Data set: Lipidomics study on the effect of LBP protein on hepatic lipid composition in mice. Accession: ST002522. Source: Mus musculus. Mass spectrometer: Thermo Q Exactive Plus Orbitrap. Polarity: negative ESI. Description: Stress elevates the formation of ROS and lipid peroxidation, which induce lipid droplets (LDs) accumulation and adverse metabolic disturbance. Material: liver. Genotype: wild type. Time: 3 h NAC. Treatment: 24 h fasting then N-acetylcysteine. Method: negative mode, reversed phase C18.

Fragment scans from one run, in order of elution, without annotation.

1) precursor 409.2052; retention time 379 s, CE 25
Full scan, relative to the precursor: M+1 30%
++++ >70%:
409.204
++ 10-30%:
116.928; 301.224
+ <10%:
228.252

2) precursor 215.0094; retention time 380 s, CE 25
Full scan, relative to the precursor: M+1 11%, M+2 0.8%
++++ >70%:
215.009
+ <10%:
214.960; 215.048; 215.058; 215.127

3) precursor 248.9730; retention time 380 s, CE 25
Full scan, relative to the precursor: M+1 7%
++++ >70%:
248.973
+ <10%:
112.985; 154.973

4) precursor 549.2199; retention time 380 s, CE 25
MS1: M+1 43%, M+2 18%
++++ >70%:
297.854; 301.226; 394.878; 503.210
+++ 30-70%:
78.105

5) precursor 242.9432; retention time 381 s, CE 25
++++ >70%:
174.955
++ 10-30%:
146.960
+ <10%:
110.024; 120.019; 138.889; 200.055; 225.150

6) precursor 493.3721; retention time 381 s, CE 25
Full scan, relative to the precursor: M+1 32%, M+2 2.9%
++++ >70%:
493.372
+ <10%:
301.214; 447.237; 465.247

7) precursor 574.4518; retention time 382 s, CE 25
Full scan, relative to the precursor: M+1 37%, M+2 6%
++++ >70%:
574.451
+ <10%:
113.115; 301.234; 523.390

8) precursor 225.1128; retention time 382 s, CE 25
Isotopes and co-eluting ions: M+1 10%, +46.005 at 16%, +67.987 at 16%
++++ >70%:
225.112
+++ 30-70%:
181.123
++ 10-30%:
154.082; 181.159; 207.102; 220.789

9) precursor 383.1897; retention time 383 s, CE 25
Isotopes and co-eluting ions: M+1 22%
++++ >70%:
383.189
++ 10-30%:
116.927
+ <10%:
85.897; 99.925; 115.920; 218.246; 227.162; 301.234; 314.893

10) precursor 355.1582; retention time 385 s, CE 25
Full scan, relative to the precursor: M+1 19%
++++ >70%:
355.158
++ 10-30%:
116.927
+ <10%:
99.924; 260.135; 260.778; 333.069

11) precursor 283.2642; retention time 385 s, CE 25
++++ >70%:
283.264
+++ 30-70%:
283.194
++ 10-30%:
283.228
+ <10%:
283.020; 283.161

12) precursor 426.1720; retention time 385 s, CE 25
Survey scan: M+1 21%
++++ >70%:
99.924; 115.920; 227.210; 301.218; 381.175
+++ 30-70%:
110.931; 116.928; 170.995; 227.231; 383.667

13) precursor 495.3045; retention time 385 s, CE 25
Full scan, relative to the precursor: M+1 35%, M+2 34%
++++ >70%:
301.206; 301.244; 459.326
+++ 30-70%:
132.093; 203.927; 302.796; 423.083

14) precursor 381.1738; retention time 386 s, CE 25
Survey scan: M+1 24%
++++ >70%:
381.173
++ 10-30%:
99.925; 116.928
+ <10%:
100.925; 115.919; 144.904; 228.126; 301.217; 369.171

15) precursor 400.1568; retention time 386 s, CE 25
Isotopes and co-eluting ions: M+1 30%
++++ >70%:
99.924; 115.920; 228.820; 355.158
+++ 30-70%:
92.873; 92.992; 242.067; 301.209; 385.783

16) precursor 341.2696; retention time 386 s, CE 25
++++ >70%:
75.007; 297.245
+++ 30-70%:
301.218
++ 10-30%:
222.840; 239.042; 239.787; 281.089; 283.263

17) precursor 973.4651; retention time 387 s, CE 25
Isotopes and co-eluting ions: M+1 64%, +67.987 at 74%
++++ >70%:
279.233; 769.502
+++ 30-70%:
905.519
++ 10-30%:
89.989; 109.070; 110.928; 112.985; 157.943; 301.218; 313.997; 438.071; 488.310; 519.390; 563.799; 753.085

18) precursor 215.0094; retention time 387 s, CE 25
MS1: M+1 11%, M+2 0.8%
++++ >70%:
215.009
+ <10%:
214.960; 214.970; 215.048; 215.059; 215.128

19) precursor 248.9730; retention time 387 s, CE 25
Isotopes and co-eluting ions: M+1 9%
++++ >70%:
248.973
+ <10%:
112.985; 154.973

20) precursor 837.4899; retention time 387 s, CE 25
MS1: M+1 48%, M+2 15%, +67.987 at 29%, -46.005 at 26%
++++ >70%:
279.233
+++ 30-70%:
769.501
+ <10%:
105.923; 108.851; 247.734; 301.217; 467.769

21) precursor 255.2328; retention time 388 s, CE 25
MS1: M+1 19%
++++ >70%:
255.233
+ <10%:
186.929

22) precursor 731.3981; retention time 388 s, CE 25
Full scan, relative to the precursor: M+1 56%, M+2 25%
++++ >70%:
115.920; 158.975
+ <10%:
91.972; 100.933; 143.082; 329.830

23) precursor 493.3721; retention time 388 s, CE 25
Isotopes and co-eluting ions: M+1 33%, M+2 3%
++++ >70%:
493.372
+ <10%:
301.215; 447.235; 465.249

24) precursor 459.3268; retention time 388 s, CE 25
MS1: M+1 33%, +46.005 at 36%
++++ >70%:
459.327
+ <10%:
83.000; 113.865; 224.080; 301.206; 301.244

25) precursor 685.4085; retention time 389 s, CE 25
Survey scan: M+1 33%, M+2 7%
++++ >70%:
112.985
+ <10%:
226.920; 226.942; 306.316

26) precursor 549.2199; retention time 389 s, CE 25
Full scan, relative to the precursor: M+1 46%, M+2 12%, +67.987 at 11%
++++ >70%:
503.215
+++ 30-70%:
226.771; 226.797; 301.219; 303.689
++ 10-30%:
112.057; 365.327

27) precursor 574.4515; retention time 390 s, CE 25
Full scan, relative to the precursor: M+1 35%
++++ >70%:
574.452
+ <10%:
244.108; 301.215; 325.100; 470.249

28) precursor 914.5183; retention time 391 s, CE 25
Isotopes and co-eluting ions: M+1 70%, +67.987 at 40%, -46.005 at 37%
++++ >70%:
112.984
++ 10-30%:
110.939; 124.151; 301.223; 395.995; 502.803; 503.107; 509.407; 788.019

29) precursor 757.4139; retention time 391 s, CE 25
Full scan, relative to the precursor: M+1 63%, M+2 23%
++++ >70%:
115.920; 158.974
+ <10%:
100.932; 301.206; 301.241; 313.164; 446.861; 701.705

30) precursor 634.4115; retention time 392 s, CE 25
++++ >70%:
277.122
+++ 30-70%:
110.943; 278.127; 301.238
++ 10-30%:
144.905; 301.204; 463.991; 525.531

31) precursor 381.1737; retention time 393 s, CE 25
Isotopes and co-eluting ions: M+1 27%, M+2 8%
++++ >70%:
381.173
++ 10-30%:
99.925; 116.928
+ <10%:
85.075; 102.921; 110.931; 115.920; 131.849; 184.237; 264.798; 301.232; 369.176

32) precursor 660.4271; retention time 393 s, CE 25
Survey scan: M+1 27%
++++ >70%:
227.796
+++ 30-70%:
301.213; 389.145; 527.545; 599.811

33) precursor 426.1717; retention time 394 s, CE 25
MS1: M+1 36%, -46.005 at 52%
++++ >70%:
99.925; 115.920; 381.175
+++ 30-70%:
116.927; 301.215; 400.228

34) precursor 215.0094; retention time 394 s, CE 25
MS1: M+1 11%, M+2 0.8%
++++ >70%:
215.009
+ <10%:
214.961; 214.970; 215.048; 215.059; 215.128

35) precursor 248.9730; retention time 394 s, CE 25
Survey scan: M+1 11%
++++ >70%:
248.973
+ <10%:
112.984; 154.972

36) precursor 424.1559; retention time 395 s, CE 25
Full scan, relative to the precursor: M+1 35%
++++ >70%:
99.925; 115.920; 379.158
+++ 30-70%:
116.926; 418.803

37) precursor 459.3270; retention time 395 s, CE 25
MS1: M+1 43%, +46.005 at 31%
++++ >70%:
459.327
+ <10%:
110.882; 134.905; 174.956; 260.117; 262.255; 301.201; 301.237; 403.444; 409.237

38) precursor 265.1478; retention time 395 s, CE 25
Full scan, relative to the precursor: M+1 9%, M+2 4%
++++ >70%:
265.148
+ <10%:
96.959

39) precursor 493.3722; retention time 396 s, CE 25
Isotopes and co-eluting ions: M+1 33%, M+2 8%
++++ >70%:
493.372
+ <10%:
283.986; 447.237; 465.243

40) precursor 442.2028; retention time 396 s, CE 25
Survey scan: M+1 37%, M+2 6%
++++ >70%:
397.208
+++ 30-70%:
99.925; 115.919; 301.217
++ 10-30%:
144.923; 300.694; 332.808

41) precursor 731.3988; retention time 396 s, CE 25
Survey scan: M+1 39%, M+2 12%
++++ >70%:
115.920; 158.974
++ 10-30%:
77.072; 100.932; 110.926; 227.806; 277.068; 283.047; 287.066; 301.222

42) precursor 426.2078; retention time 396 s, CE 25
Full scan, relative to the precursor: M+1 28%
++++ >70%:
400.229
+++ 30-70%:
99.925; 115.920; 116.928; 381.174
++ 10-30%:
111.954; 144.922; 230.767; 309.273; 382.217; 426.209

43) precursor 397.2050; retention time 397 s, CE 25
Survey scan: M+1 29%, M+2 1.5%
++++ >70%:
397.205
++ 10-30%:
116.927
+ <10%:
90.932; 99.925; 115.920; 146.922; 166.885; 192.928; 226.886; 292.874; 301.212; 353.213; 367.195; 385.205; 386.990

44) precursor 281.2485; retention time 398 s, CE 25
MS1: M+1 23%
++++ >70%:
281.248
+ <10%:
102.989

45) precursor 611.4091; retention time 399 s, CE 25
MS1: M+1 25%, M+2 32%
++++ >70%:
301.219
+++ 30-70%:
100.028; 195.956; 318.299

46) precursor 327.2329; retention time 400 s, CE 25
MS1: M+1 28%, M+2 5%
++++ >70%:
283.242
+++ 30-70%:
146.938; 229.196
++ 10-30%:
75.007; 190.928; 198.048; 301.218

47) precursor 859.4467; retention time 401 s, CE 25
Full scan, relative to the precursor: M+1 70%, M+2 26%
++++ >70%:
115.920
+++ 30-70%:
158.975
++ 10-30%:
113.145; 203.974; 265.826; 372.695

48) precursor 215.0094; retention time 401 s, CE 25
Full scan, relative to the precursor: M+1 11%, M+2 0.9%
++++ >70%:
215.009
+ <10%:
214.960; 215.048; 215.058; 215.127

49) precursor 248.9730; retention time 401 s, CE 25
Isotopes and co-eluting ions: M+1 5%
++++ >70%:
248.973
+ <10%:
112.985; 154.973

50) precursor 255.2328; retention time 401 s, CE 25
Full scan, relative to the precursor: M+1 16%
++++ >70%:
255.232
+ <10%:
186.929

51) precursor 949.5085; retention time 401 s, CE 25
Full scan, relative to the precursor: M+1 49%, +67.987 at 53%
++++ >70%:
881.520
++ 10-30%:
152.995; 226.747; 241.011; 279.232; 303.232
+ <10%:
91.868; 104.138; 164.035; 297.036; 301.220; 415.229; 530.506; 577.278

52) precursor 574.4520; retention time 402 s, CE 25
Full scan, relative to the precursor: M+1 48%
++++ >70%:
574.452
+ <10%:
258.171; 266.190; 301.202; 301.242; 387.985

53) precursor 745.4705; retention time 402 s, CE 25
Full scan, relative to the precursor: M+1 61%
++++ >70%:
699.463
+++ 30-70%:
228.269; 301.225
++ 10-30%:
95.860; 211.228; 237.220; 275.160; 333.930

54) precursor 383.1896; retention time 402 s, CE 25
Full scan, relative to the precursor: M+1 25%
++++ >70%:
383.189
++ 10-30%:
99.924; 116.927
+ <10%:
110.925; 115.920; 298.721

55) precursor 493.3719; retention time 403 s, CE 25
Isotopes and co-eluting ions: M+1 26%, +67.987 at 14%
++++ >70%:
493.372
+ <10%:
86.110; 117.108; 125.050; 227.128; 301.216; 315.284; 447.240; 465.248

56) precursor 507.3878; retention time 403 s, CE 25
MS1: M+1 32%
++++ >70%:
507.388
++ 10-30%:
301.206
+ <10%:
110.939; 179.138; 182.081; 201.142; 301.247; 428.976; 464.150; 476.788

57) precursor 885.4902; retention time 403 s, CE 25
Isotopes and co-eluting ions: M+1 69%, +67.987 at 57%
++++ >70%:
817.503
+++ 30-70%:
279.233; 327.233
++ 10-30%:
168.035; 283.242
+ <10%:
155.197; 249.261; 658.227

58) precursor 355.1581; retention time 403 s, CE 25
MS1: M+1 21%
++++ >70%:
355.158
++ 10-30%:
116.927; 301.204
+ <10%:
169.813; 175.965; 239.142; 301.237

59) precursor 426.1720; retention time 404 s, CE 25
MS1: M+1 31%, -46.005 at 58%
++++ >70%:
99.925; 115.920; 400.227
+++ 30-70%:
115.929; 116.928; 178.156; 231.079; 381.172; 383.840

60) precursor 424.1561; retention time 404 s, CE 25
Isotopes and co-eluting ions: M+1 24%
++++ >70%:
99.925; 379.159
+++ 30-70%:
127.957; 145.982; 204.876; 290.305; 301.235; 391.960

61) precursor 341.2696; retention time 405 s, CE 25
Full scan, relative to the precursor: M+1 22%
++++ >70%:
75.008
+++ 30-70%:
110.938; 239.041; 281.089; 283.264; 297.243
++ 10-30%:
113.041; 320.215

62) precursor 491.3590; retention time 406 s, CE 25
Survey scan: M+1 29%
++++ >70%:
301.221
+++ 30-70%:
461.997; 491.356
++ 10-30%:
119.072

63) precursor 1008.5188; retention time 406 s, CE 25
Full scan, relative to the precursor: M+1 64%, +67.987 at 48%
++++ >70%:
112.984
++ 10-30%:
82.053; 181.852; 301.220; 378.453; 427.452
